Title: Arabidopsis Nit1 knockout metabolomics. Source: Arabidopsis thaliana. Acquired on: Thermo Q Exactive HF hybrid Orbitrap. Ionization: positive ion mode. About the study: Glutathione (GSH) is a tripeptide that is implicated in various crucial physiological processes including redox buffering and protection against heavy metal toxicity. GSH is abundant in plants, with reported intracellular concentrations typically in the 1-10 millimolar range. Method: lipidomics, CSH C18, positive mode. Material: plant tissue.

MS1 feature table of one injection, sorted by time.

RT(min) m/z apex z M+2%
4.96 758.176 1.6e6 - -
4.97 190.140 3.2e6 - -
4.97 758.196 2.3e6 2 -
4.97 311.258 2.2e6 - -
4.97 190.146 2.1e6 - -
4.97 125.000 1.1e6 - -
4.97 747.412 5.7e5 - -
4.98 233.658 1.4e6 - -
4.99 233.909 6.5e5 - -
4.99 593.515 2.2e6 - -
4.99 338.277 1.8e6 - -
5.00 613.483 7.9e5 - -
5.00 233.664 6.3e5 - -
5.01 887.496 4.0e6 1 33
5.01 788.546 2.0e6 1 -
5.01 339.290 1.8e6 - -
5.01 574.492 1.3e6 - -
5.01 309.243 1.1e6 - -
5.01 279.150 4.2e5 - -
5.02 729.527 1.9e6 - -
5.02 719.594 7.8e5 - -
5.02 171.149 6.0e5 - -
5.02 900.633 1.4e6 1 -
5.03 728.524 3.8e6 - -
5.03 536.166 3.7e6 1 33
5.03 939.514 2.6e6 1 34
5.03 923.518 2.3e6 1 -
5.03 808.547 2.2e6 1 -
5.03 192.641 1.2e6 - -
5.03 192.647 7.8e5 - -
5.03 753.553 7.1e5 - -
5.03 192.892 5.7e5 - -
5.04 196.399 3.2e6 - -
5.04 573.488 2.8e6 - -
5.04 690.508 2.8e6 1 9
5.04 383.368 1.4e6 1 -
5.04 196.650 7.7e5 - -
5.04 608.525 4.7e5 - -
5.04 404.778 3.3e5 - -
5.05 960.662 3.9e6 1 25
5.05 335.258 3.4e6 1 -
5.05 795.577 1.4e6 2 -
5.05 754.539 1.2e6 - -
5.05 755.542 1.2e6 - -
5.06 909.539 1.6e6 1 44
5.06 600.508 5.2e5 - -
5.07 603.535 1.7e6 1 -
5.07 792.575 1.7e6 1 -
5.07 300.145 7.7e5 - -
5.08 799.604 2.0e6 - -
5.08 163.133 1.8e6 - -
5.08 925.529 1.7e6 1 36
5.08 214.102 1.1e6 - -
5.08 236.074 8.9e5 - -
5.08 281.166 6.1e5 - -
5.08 376.343 3.2e5 - -
5.08 301.141 1.3e6 - -
5.08 965.618 1.2e6 - -
5.08 214.099 7.9e5 - -
5.09 324.217 2.8e6 1 -
5.09 824.626 2.4e6 1 18
5.09 905.507 8.9e5 1 52
5.09 436.343 7.9e5 1 -
5.09 188.055 3.8e5 - -
5.09 200.384 3.3e5 - -
5.09 940.605 3.2e5 - -
5.10 817.523 1.2e6 1 18
5.10 156.113 7.8e5 - -
5.10 187.062 6.8e5 - -
5.10 187.058 4.4e5 - -
5.10 766.536 3.8e5 - -
5.11 599.504 9.5e5 - -
5.11 832.584 6.8e5 - -
5.11 823.605 6.1e5 - -
5.11 228.105 4.1e5 - -
5.11 199.151 3.2e5 - -
5.11 339.290 1.1e6 1 -
5.11 509.504 8.2e5 1 -
5.11 586.439 6.9e5 - -
5.11 925.270 6.5e5 1 -
5.11 924.271 5.7e5 - -
5.11 199.145 5.6e5 - -
5.11 202.898 3.6e5 - -
5.12 202.647 8.4e5 - -
5.12 191.070 3.1e5 - -
5.13 304.208 6.2e5 - -
5.13 202.653 5.0e5 - -
5.13 179.634 4.7e5 - -
5.13 179.378 3.0e6 - -
5.13 179.383 2.0e6 - -
5.13 179.629 6.4e5 - -
5.13 716.874 5.9e5 - -
5.13 783.573 5.5e5 - -
5.14 717.467 8.5e5 - -
5.15 554.515 1.3e6 1 -
5.15 803.629 7.2e5 1 -
5.15 214.105 4.7e5 - -
5.15 785.503 1.3e6 - -
5.16 196.149 3.9e6 - -
5.16 196.394 2.8e6 - -
5.16 196.400 1.9e6 - -
5.16 923.517 7.9e5 1 71
5.16 184.074 7.8e5 - -
5.16 196.645 6.8e5 - -
5.16 896.525 6.3e5 - -
5.16 196.650 4.3e5 - -
5.16 784.989 3.8e5 - -
5.17 214.101 9.8e5 - -
5.18 895.523 5.0e5 - -
5.18 933.574 4.4e5 - -
5.19 619.530 4.0e6 1 -
5.19 840.587 2.7e6 1 -
5.19 341.306 8.3e5 - -
5.19 335.258 8.0e5 - -
5.19 786.507 4.7e5 - -
5.19 982.596 4.5e5 - -
5.19 240.162 4.3e5 - -
5.19 981.593 4.2e5 - -
5.19 814.560 2.1e6 1 -
5.19 756.555 1.3e6 1 -
5.19 832.584 5.8e5 1 -
5.19 988.691 5.1e5 - -
5.20 556.531 2.3e6 1 -
5.20 764.523 1.9e6 1 -
5.20 601.519 7.9e5 1 -
5.20 185.631 6.2e5 - -
5.20 765.619 5.6e5 - -
5.20 165.091 4.9e5 - -
5.20 185.636 3.8e5 - -
5.20 445.368 3.8e6 1 7
5.20 827.565 3.1e6 1 14
5.20 580.494 8.9e5 1 -
5.20 801.550 7.9e5 1 -
5.20 643.531 7.3e5 - -
5.20 644.563 6.7e5 - -
5.20 436.343 6.4e5 - -
5.20 478.390 5.6e5 - -
5.20 826.596 4.0e5 - -
5.20 367.268 3.7e5 - -
5.21 585.430 4.6e5 - -
5.21 941.540 3.5e5 - -
5.22 480.551 1.3e6 1 -
5.22 214.101 9.7e5 - -
5.22 991.635 5.3e5 1 -
5.22 778.596 4.7e5 1 -
5.23 281.165 6.7e5 - -
5.23 986.680 8.5e5 1 -
5.24 885.554 3.5e6 1 -
5.24 907.607 1.5e6 - -
5.24 908.632 1.2e6 1 -
5.24 227.384 6.3e5 - -
5.24 907.660 6.2e5 - -
5.24 1009.648 3.8e5 - -
5.24 740.567 3.7e5 - -
5.25 836.637 5.7e5 1 -
5.25 909.419 5.9e5 - -
5.25 629.226 4.1e5 1 -
5.26 214.102 1.2e6 - -
5.27 994.628 1.9e6 1 41
5.28 226.877 2.5e6 2 -
5.28 227.127 1.8e6 2 -
5.28 226.884 1.6e6 - -
5.28 227.134 1.2e6 - -
5.28 921.505 1.0e6 1 48
5.28 1008.645 5.5e5 - -
5.28 792.563 5.5e5 1 -
5.28 552.430 3.5e5 - -
5.28 569.435 3.4e5 - -
5.28 953.617 2.4e6 1 21
5.28 771.517 2.1e6 1 -
5.28 749.534 1.8e6 1 -
5.28 948.662 1.6e6 1 -
5.28 206.090 9.1e5 - -
5.28 887.495 5.6e5 - -
5.28 826.597 4.3e5 - -
5.28 747.609 4.3e5 - -
5.28 945.478 3.6e5 - -
5.30 392.778 2.4e6 2 -
5.30 794.569 5.0e5 - -
5.30 214.034 3.5e5 - -
5.30 376.343 3.2e5 - -
5.31 784.549 3.9e6 1 13
5.31 953.529 3.7e6 1 34
5.31 580.494 3.1e6 1 -
5.31 704.523 1.7e6 1 -
5.31 812.617 1.1e6 1 -
5.31 888.505 1.0e6 - -
5.31 585.450 8.4e5 1 -
5.31 814.560 8.2e5 - -
5.31 690.509 6.9e5 - -
5.31 765.617 6.8e5 1 16
5.31 714.507 6.7e5 1 -
5.31 800.656 6.3e5 1 -
5.31 738.508 4.2e5 - -
5.31 740.523 3.4e5 - -
5.31 748.613 3.2e5 - -
5.31 187.062 8.4e5 - -
5.31 601.520 7.8e5 1 -
5.31 390.747 4.5e5 - -
5.31 797.519 3.9e5 - -
